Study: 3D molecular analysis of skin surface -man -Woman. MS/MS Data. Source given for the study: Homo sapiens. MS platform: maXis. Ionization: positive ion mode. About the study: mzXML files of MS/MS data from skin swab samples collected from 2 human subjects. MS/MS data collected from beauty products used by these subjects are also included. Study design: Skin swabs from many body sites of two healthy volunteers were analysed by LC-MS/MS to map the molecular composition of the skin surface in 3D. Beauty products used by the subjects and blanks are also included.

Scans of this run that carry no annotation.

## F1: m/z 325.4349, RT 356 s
strong (>30%): 127.881 146.839 208.120 229.093 258.262 267.274 279.279 281.281 283.260 285.271 296.289 303.099 306.124 308.217 318.779 319.297 323.206 323.299

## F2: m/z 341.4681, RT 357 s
strong (>30%): 220.079 222.987 227.122 259.264 296.293 297.303 301.097 305.199 322.991 334.183 337.096 339.207
medium (5-30%): 106.113

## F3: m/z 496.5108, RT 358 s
strong (>30%): 98.980 104.103 120.081 124.996 125.092 166.061 184.068 225.117 289.184 305.132 333.249 341.192 357.142 369.135 369.161 419.136 431.152 478.331

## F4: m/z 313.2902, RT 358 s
strong (>30%): 91.049 179.174 191.005 209.100 219.141 251.309 282.246 295.174 298.301 301.242 307.829 311.186 311.242
medium (5-30%): 142.048 163.125 311.115

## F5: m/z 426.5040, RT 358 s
strong (>30%): 145.098 153.128 211.058 277.214 303.934 307.256 308.258 309.209 312.138 340.153 357.140 363.184 379.172 388.195 408.370 409.863 423.170 424.350

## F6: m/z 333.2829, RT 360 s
strong (>30%): 154.047 253.208 254.204 313.185 314.188 330.870
medium (5-30%): 160.112 193.104 231.221 253.272 331.185

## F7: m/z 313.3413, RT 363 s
strong (>30%): 91.051 160.970 170.979 245.044 257.154 271.254 296.283 311.067 311.127 311.155 311.232
medium (5-30%): 188.957 268.726

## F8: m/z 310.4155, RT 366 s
strong (>30%): 107.045 135.042 179.097 199.043 209.011 209.195 213.052 218.126 245.885 271.178 291.203 292.285 308.329
medium (5-30%): 135.123 293.791

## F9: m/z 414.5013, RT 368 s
strong (>30%): 109.099 123.113 160.100 185.098 187.134 212.167 219.021 237.058 290.875 295.255 298.162 353.261 354.893 355.144 357.150 359.111 371.889 384.686

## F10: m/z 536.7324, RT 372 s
strong (>30%): 166.086 188.098 233.070 245.133 259.148 277.015 328.792 337.282 348.215 351.229 356.289 396.111 399.181 419.278 449.245 498.338 514.913 533.291

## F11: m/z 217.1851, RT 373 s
strong (>30%): 106.030 114.142 160.135 162.057 175.815 177.977 202.121 215.159
medium (5-30%): 181.957 198.124

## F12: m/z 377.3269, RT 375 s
strong (>30%): 297.243
medium (5-30%): 116.061 153.019 247.958 271.079 286.898 297.281 298.151 298.237 316.193 318.210 319.183 337.197 351.187 375.161 375.215 375.258 375.361
